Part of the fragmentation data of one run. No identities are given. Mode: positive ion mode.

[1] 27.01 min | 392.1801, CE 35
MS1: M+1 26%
120.0485 9
166.1073 54
227.1553 100

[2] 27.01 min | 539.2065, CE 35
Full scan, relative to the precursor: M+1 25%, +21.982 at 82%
227.9111 9
295.3535 5
318.1982 61
319.2172 99
336.8995 6
342.1902 4
461.4387 4
522.0358 100
523.4178 8
531.4471 24

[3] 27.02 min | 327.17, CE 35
182.0404 25
210.0550 100
228.1180 9
255.1733 4
280.9538 5
309.1863 34

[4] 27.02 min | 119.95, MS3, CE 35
93.1283 100
101.8434 30
102.9714 64

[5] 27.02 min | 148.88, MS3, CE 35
131.0158 100

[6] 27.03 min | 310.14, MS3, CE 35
166.1093 10
178.0332 6
244.2017 10
264.2320 19
282.1526 19
292.1566 100

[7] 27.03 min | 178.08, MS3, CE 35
132.0307 100

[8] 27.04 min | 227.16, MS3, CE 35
116.0309 24
181.0044 16
208.9833 100

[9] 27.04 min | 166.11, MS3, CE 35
78.1206 5
120.0307 100
148.7361 4

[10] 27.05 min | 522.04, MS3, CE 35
209.9907 6
228.0123 15
228.9671 7
318.1276 94
319.1041 100
336.1450 17
337.0735 16
353.1122 7
504.2649 6

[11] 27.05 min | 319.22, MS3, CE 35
126.8041 5
139.1838 9
167.8682 78
168.9737 35
181.1287 9
187.0179 8
211.3162 14
228.0736 67
229.1591 100
301.4471 7

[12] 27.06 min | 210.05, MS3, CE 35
182.0164 100

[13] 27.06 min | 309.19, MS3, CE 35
128.7650 6
182.1004 6
210.0989 100
265.0269 6
281.1651 28
291.3403 97

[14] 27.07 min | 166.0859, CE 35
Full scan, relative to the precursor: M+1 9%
119.9112 100
149.0048 9

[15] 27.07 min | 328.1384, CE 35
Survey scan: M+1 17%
178.0851 8
310.2079 100

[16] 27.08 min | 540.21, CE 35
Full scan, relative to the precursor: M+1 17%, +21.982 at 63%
318.1377 61
319.1419 70
335.9529 3
429.7174 3
488.5421 3
521.0975 15
522.1102 100

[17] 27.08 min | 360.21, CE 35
148.0925 8
185.0627 15
213.0297 100
245.1221 6
342.1711 4

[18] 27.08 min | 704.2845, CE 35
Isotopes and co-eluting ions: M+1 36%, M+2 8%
272.0997 14
501.5251 16
539.2609 96
540.1473 100
571.2292 26
590.5018 21
598.7913 21
633.2646 16
645.3305 40
687.3951 27

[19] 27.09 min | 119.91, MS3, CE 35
91.1143 16
92.9182 100
103.0876 59

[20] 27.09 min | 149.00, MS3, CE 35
130.9773 100

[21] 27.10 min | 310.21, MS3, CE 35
165.9939 12
178.0204 6
244.1900 15
264.2415 19
282.1680 24
292.1681 100

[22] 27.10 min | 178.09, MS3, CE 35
132.0843 100

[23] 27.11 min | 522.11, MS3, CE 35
168.0824 6
228.0469 6
229.1261 4
318.1369 100
319.2028 91
329.1497 11
336.3569 30
372.1774 3
505.4042 8

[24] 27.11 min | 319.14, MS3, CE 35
99.1277 4
125.9769 20
127.0564 27
151.0987 10
168.1678 36
169.0265 55
209.9824 5
210.8173 17
227.7516 39
228.9555 100
258.1384 5
272.8655 14
284.4868 3

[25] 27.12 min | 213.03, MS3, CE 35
185.0480 100

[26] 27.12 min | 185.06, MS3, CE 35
71.8262 23
85.9629 100

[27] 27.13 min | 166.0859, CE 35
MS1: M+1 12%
119.9541 100
148.9752 10

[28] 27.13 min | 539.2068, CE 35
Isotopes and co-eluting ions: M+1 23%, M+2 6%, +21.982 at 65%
227.8405 4
318.1981 100
336.0965 7
521.1261 82

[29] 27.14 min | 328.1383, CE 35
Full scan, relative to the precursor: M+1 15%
177.9845 11
310.1420 100

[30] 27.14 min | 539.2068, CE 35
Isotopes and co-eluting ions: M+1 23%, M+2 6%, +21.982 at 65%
169.0189 3
318.0662 86
319.0670 85
336.0380 4
337.1512 5
375.1803 8
521.1823 43
522.1423 100

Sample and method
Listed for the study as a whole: food metagenome, blank sample
Acquired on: LTQ-FT (Thermo Fisher Scientific)
Sample: food: Cheese (Parmesan); organism: food metagenome
Data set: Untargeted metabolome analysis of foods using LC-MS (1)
